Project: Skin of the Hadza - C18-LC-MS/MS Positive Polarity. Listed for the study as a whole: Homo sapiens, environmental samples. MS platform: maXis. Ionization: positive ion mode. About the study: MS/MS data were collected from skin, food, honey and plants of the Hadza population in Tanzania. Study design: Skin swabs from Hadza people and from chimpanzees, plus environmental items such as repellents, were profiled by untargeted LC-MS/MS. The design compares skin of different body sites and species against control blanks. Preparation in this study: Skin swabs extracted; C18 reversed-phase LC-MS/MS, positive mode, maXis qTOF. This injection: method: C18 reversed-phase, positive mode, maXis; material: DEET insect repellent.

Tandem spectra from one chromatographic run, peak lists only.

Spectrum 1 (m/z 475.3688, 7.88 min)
strong (>30%): 95.0894 109.1068 159.1306 235.1532 251.0637 275.2891 311.2245 429.3580 441.3695 457.3640 471.1936 472.4084 473.3835 475.3673

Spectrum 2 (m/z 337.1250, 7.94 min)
strong (>30%): 337.1249
medium (5-30%): 89.0661 97.1066 102.0696 115.0933 133.0949 149.1470 151.1595 163.1588 184.9917 211.1907 255.2806 321.3307 335.2416

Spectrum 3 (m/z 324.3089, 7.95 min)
strong (>30%): 265.2682 284.3118
medium (5-30%): 111.0868 115.0815 123.1238 163.1581 171.1484 177.1702 195.1847 209.2055 241.2289 247.2562 283.2791 285.3148

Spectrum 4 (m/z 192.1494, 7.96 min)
strong (>30%): 119.0574 192.1507
medium (5-30%): 91.0567 100.0827 120.0559 121.0864 139.0903 166.1924 189.1578
weak (<5%): 119.0819 164.1151

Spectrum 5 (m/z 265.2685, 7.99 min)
strong (>30%): 97.1057 265.2700
medium (5-30%): 111.0910 115.1211 122.0773 123.9739 151.1571 166.1694 177.1743 179.1940 197.1459 201.1413 211.1172 242.9985

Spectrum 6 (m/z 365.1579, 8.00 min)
strong (>30%): 365.1579
medium (5-30%): 109.1091 133.0880 141.1875 160.0475 171.1293 173.0856 176.9812 254.2494 299.1862 303.3169 324.3630 349.3665 350.3148

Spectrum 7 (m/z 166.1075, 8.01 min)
strong (>30%): 124.0946 166.1071
medium (5-30%): 107.0647 125.0812 148.0927

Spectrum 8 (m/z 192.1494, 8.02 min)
strong (>30%): 119.0546 192.1507
medium (5-30%): 86.0873 91.0596 109.0779 120.0604 132.0944 148.0589 151.0984 164.1177
weak (<5%): 119.1492

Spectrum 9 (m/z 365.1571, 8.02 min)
strong (>30%): 365.1580
medium (5-30%): 83.0269 99.0610 140.1476 176.0830 176.9799 217.2157 282.0209 306.3056 320.1656 320.3470 331.3108 346.8144 363.3013

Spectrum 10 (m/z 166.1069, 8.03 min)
strong (>30%): 124.0946 166.1077
medium (5-30%): 84.0481 93.0770 107.0709 121.0820 122.0751 123.0977 125.0796 125.0962 126.0636 149.0986 150.0712

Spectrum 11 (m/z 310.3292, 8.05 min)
strong (>30%): 310.3289
medium (5-30%): 85.1087 95.0906 97.1077 109.1070 116.9845 149.1398 151.1546 163.1563 165.1355 167.1576 187.1288 228.2532 241.2413

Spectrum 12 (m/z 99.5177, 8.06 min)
strong (>30%): 88.0072 97.0176 98.0110

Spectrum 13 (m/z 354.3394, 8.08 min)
strong (>30%): 83.0903 97.1057 100.0728 167.2013 331.3235 337.3419 354.3394
medium (5-30%): 113.0855 118.0903 139.1185 179.1541 302.2721 325.2086 352.2501

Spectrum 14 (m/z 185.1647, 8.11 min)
strong (>30%): 127.1186 185.1639
medium (5-30%): 86.0412 98.1016 110.1082 114.9624 117.9869 118.9865 127.1374 128.1244 128.9552 143.9747 146.0961 161.9826

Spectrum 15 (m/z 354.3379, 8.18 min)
strong (>30%): 313.3094 331.3222 354.3359
medium (5-30%): 79.0252 95.0301 139.1510 142.1147 147.0876 149.1079 155.1427 286.1118 302.2137 332.3201 350.3363

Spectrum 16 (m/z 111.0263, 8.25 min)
strong (>30%): 97.0142 108.9913 109.0224

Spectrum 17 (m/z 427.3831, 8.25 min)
strong (>30%): 109.1055 145.1085 177.1780 197.1321 215.1938 226.0490 229.0392 271.2229 391.3805 393.3843 410.3703 411.3908 425.3716 427.3801

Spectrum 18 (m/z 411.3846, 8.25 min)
strong (>30%): 91.0610 98.9888 157.1140 159.1291 177.1764 197.1517 215.1812 221.2293 225.1829 348.3323 367.3848 376.3466 409.4514 411.3797

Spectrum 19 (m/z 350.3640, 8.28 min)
strong (>30%): 350.3635
medium (5-30%): 121.1047 133.1279 137.1332 139.1288 151.1092 151.1629 211.1966 251.2608 261.2317 303.3243 308.3495 322.3379 330.2245

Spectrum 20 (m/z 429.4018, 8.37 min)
strong (>30%): 95.0933 131.0996 157.1208 159.1246 271.2274 393.3762 411.3871 412.3937 427.3843 429.4018
medium (5-30%): 174.1457 175.0889 185.1532 413.3717

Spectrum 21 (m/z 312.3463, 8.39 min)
strong (>30%): 125.1024 163.1200 312.3478
medium (5-30%): 81.0361 121.1293 141.1371 148.0992 149.0710 155.1893 183.0464 187.1635 192.1495 227.2266 295.2476

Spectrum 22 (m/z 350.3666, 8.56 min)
strong (>30%): 350.3684
medium (5-30%): 114.1373 125.1453 140.1239 141.1070 151.1081 160.1909 162.9177 185.1002 256.0955 312.3390 321.3338 333.3411 335.3162

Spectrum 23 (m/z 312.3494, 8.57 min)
strong (>30%): 312.3498
medium (5-30%): 88.0815 116.1171 123.1273 142.1340 158.1642 161.0932 211.1323 265.2020 275.2321
weak (<5%): 111.1263 191.1542 268.3195 284.0795

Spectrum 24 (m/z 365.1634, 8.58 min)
strong (>30%): 194.2094 322.3733 365.1650
medium (5-30%): 85.1079 90.9824 126.1460 141.1095 153.1412 294.3036 300.2479 320.2669 325.3466 337.3182 348.3362

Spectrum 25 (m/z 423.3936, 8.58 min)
strong (>30%): 95.0912 109.1090 119.1035 149.0340 151.1263 151.1596 167.0542 177.1733 187.1611 231.2315 245.2517 407.4076 423.3910
medium (5-30%): 191.1927

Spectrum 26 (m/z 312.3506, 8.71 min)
strong (>30%): 312.3509
medium (5-30%): 84.1011 97.1118 123.1030 130.1326 135.0548 149.0710 196.1800 249.1826 268.3242
weak (<5%): 99.1265 267.1758 294.2644 310.0191

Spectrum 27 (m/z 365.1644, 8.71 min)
strong (>30%): 365.1660
medium (5-30%): 95.0906 98.1038 102.0739 103.0848 199.9941 266.3023 321.2837 322.3701 324.3487 328.3355 330.1069 349.2851 363.0820

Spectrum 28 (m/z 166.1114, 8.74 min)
strong (>30%): 124.0974 166.1115
medium (5-30%): 97.0845 107.0652 125.1052 126.1000 148.8157
weak (<5%): 98.9268 105.0422 108.1294 124.1296

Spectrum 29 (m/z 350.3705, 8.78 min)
strong (>30%): 350.3719
medium (5-30%): 89.0673 95.0908 98.9943 123.1252 125.1443 157.1446 183.1191 198.2049 206.2086 221.2338 249.2337 321.3448 333.2946

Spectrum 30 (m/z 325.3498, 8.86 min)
strong (>30%): 95.0951 325.3486
medium (5-30%): 115.0882 139.1671 183.0929 228.2419 280.1525 282.3332 283.3530 284.3211 293.2055 293.7094 303.2254 323.3370

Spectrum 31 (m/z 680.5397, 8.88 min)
strong (>30%): 383.1708 439.2403 495.3076 607.4468 663.5104
medium (5-30%): 199.1859 227.2211 327.1082 440.2477 496.3161 551.3790 608.4493 664.5166 678.5334

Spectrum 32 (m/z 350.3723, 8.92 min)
strong (>30%): 350.3740
medium (5-30%): 83.0947 98.9929 111.1217 121.1164 128.1207 141.1399 164.1559 222.8823 293.1221 303.3443 318.3637 321.3449 334.3499

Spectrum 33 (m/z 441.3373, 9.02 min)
strong (>30%): 441.3373
medium (5-30%): 115.0457 127.1211 166.9983 196.1900 240.8042 247.7244 253.9973 315.3871 316.1821 353.2231 382.3063 438.3948 439.4095

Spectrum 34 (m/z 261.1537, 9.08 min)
strong (>30%): 261.1538
medium (5-30%): 96.0808 119.0600 177.1507 190.1434 192.1506 201.1080 203.0582 209.1782 219.1696 258.1398

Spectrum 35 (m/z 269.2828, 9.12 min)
strong (>30%): 269.2824
medium (5-30%): 96.0886 132.9935 169.1195 172.1113 172.1296 185.1759 186.1377 213.0782 226.1504 227.2820 229.1593 237.1833 239.1902

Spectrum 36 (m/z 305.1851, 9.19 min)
strong (>30%): 305.1854
medium (5-30%): 107.9772 138.9586 166.1488 184.9000 186.0644 206.1353 249.1627 256.2997 286.1515 289.2981 303.1288 303.1634 303.1946

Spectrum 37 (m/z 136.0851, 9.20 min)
strong (>30%): 109.0843 136.0864
medium (5-30%): 117.9730 119.0682

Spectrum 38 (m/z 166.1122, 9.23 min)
strong (>30%): 124.0978 166.1127
medium (5-30%): 107.0700 125.0937
weak (<5%): 82.0323 109.9197 110.0657 123.8692 126.1388 137.0852 141.8754 148.0980 148.1190 149.0853

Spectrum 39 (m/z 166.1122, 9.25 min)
strong (>30%): 124.0976 166.1115
medium (5-30%): 84.0507 90.0699 108.0123 121.0923 124.0441 125.0781 125.1011 148.0951 150.0758

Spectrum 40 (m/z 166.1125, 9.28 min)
strong (>30%): 124.0976 166.1124
medium (5-30%): 125.0808 125.0997
weak (<5%): 125.9759 127.0202 148.0924 150.0660

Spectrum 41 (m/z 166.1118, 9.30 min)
strong (>30%): 124.0981 166.1128
medium (5-30%): 107.0659 123.0969 124.0440 125.0862 148.0959 149.1006
weak (<5%): 96.0749

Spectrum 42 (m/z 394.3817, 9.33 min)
strong (>30%): 394.3810
medium (5-30%): 93.0798 95.0944 132.9957 133.1104 147.1309 161.1408 177.1320 251.1865 292.1456 323.2904 377.3571 387.2630 392.3958

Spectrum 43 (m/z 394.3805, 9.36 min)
strong (>30%): 394.3809
medium (5-30%): 97.1105 107.0917 131.0971 158.9790 164.1327 167.0546 213.1825 241.2052 259.2716 286.2993 322.2954 391.8976 392.3929

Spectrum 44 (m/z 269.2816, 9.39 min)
strong (>30%): 269.2843
medium (5-30%): 90.9817 158.9774 172.1190 173.1221 177.1240 185.1406 186.1321 189.1306 191.1402 222.9978 225.2212 226.2729 235.1359

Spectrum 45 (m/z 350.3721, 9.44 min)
strong (>30%): 350.3742
medium (5-30%): 95.0955 98.1123 109.1122 119.0941 133.0988 135.1273 235.2243 273.9079 279.2945 307.3559 333.3539 337.3371 341.2852

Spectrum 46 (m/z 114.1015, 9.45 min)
strong (>30%): 114.1004
medium (5-30%): 78.5512 88.5853 96.0885
weak (<5%): 85.5557

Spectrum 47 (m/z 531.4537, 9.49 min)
strong (>30%): 105.0097 345.2407 531.4519
medium (5-30%): 97.1096 100.0856 107.0034 123.0240 167.1952 168.1484 169.2062 185.1721 273.2137 291.2236 347.1170

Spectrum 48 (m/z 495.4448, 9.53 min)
strong (>30%): 495.4466
medium (5-30%): 131.0787 153.1111 158.9825 183.2273 208.1266 225.0927 229.0294 292.0468 357.1794 449.4183 451.4168 453.4064 493.2725

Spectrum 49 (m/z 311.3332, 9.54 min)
strong (>30%): 311.3303
medium (5-30%): 90.9854 107.9729 152.0672 176.0775 177.0312 226.9729 235.2028 240.2456 243.9623 246.1241 251.1938 276.3085 309.3121

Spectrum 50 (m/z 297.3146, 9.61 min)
strong (>30%): 97.1065 105.0019 159.9816 184.1245 213.2083 224.2164 227.9714 231.1314 240.0852 252.8982 254.3095 255.1037 281.2314 283.2054

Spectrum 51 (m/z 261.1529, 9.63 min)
strong (>30%): 261.1541
medium (5-30%): 119.0588 124.1013 173.1244 175.1078 190.1379 191.9158 202.1153
weak (<5%): 90.9834 135.0116 177.0629 186.1426 230.1379 242.2341

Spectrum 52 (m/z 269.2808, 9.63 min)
strong (>30%): 269.2828
medium (5-30%): 97.1202 100.0875 101.0726 124.0881 142.1736 186.1263 187.1422 197.1291 197.2380 200.1302 223.0686 225.0508 226.1557

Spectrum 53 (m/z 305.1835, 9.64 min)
strong (>30%): 305.1822
medium (5-30%): 131.0945 182.0770 192.1583 244.1472 249.1558 249.2060 262.9240 269.1373 303.1664 303.2111
weak (<5%): 214.8692

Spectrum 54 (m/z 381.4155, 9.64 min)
strong (>30%): 381.4164
medium (5-30%): 98.9965 111.1234 125.1433 139.1599 151.1588 158.9797 184.9077 226.9739 252.1904 337.3497 354.3440 364.3558 379.3997

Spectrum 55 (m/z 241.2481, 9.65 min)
strong (>30%): 241.2487
medium (5-30%): 145.9464 145.9704 182.1736 186.9872 202.1237 205.1254 208.9073 223.1161

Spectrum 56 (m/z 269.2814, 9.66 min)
strong (>30%): 269.2817
medium (5-30%): 87.0535 101.0682 112.0896 132.9977 165.0226 172.1134 186.1285 198.2333 222.0216 226.2696 229.1345 243.1572 251.1337

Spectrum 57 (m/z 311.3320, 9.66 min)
strong (>30%): 311.3320
medium (5-30%): 107.9766 127.1162 158.9740 177.0972 212.2484 225.1134 238.2402 243.0827 243.9562 253.1069 294.2592 296.2270 309.3210

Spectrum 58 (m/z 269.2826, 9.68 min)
strong (>30%): 132.9977 203.0066 269.2832
medium (5-30%): 101.0665 135.0116 172.1108 180.1638 186.1348 211.1432 221.0597 227.1314 252.1429 254.2310
weak (<5%): 140.9481

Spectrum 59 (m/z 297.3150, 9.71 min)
strong (>30%): 184.9047 297.3145
medium (5-30%): 86.1044 97.1123 112.1296 121.1072 125.1400 161.0318 165.0506 175.1604 226.9966 252.8917 256.2894 283.2052

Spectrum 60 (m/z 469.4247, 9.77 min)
strong (>30%): 469.4237
medium (5-30%): 87.0529 177.1023 186.1071 200.8818 241.2513 276.9238 287.2043 337.1404 403.2642 458.9206 467.4061 467.4435 467.4504

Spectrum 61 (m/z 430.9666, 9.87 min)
strong (>30%): 90.9886 158.9815 226.9783
medium (5-30%): 85.1140 114.0831 145.1407 182.9160 227.9839 246.1449 255.2522 296.1414 363.1837 428.3628 428.7950

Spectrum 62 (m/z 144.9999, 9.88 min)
strong (>30%): 121.9811 145.0001
medium (5-30%): 103.9683 123.9786 131.9775
weak (<5%): 97.0648 122.0697 122.9826 132.9799 133.9765 139.9964

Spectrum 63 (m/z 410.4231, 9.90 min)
strong (>30%): 95.1003 376.3651 377.3729 410.4249
medium (5-30%): 109.1118 143.1476 169.1458 216.9483 269.3362 331.3519 338.3842 339.3870 348.3655 350.3863

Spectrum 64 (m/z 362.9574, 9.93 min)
strong (>30%): 90.9837 158.9775 226.9701
medium (5-30%): 91.9879 98.9944 122.1069 183.0708 212.0656 226.8975 227.0074 227.0293 228.0881 275.1985 361.1783

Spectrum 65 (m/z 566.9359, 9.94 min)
strong (>30%): 90.9854 158.9768 226.9721 294.9596 362.9561 430.9516
medium (5-30%): 124.0979 227.0113 296.1308 339.3183 342.2951 364.9575 534.3618 564.5502

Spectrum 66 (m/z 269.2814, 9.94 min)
strong (>30%): 87.0590 148.1039 191.1891 269.2818
medium (5-30%): 97.1083 132.9920 135.0161 155.0704 172.1080 187.1392 195.1406 230.1526 251.2059 254.1705

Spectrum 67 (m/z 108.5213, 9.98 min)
strong (>30%): 77.0284 86.0105 88.0051 89.0133 89.9499 93.9457 94.1057 95.0149 96.0151 98.0172 104.0391
medium (5-30%): 75.0089 88.0480 99.0547

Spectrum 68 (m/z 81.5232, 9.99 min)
strong (>30%): 79.0202
medium (5-30%): 79.5169 80.0163
weak (<5%): 75.5212 79.9328

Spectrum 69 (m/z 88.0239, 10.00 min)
strong (>30%): 79.0162 86.0100 88.0222
medium (5-30%): 74.9984

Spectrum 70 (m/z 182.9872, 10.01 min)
strong (>30%): 97.9701 141.9601 159.9710 160.9709
medium (5-30%): 96.9747 113.9656 114.9566 117.9799 126.9669 131.9776 140.9635 143.9630 144.0023 179.9840
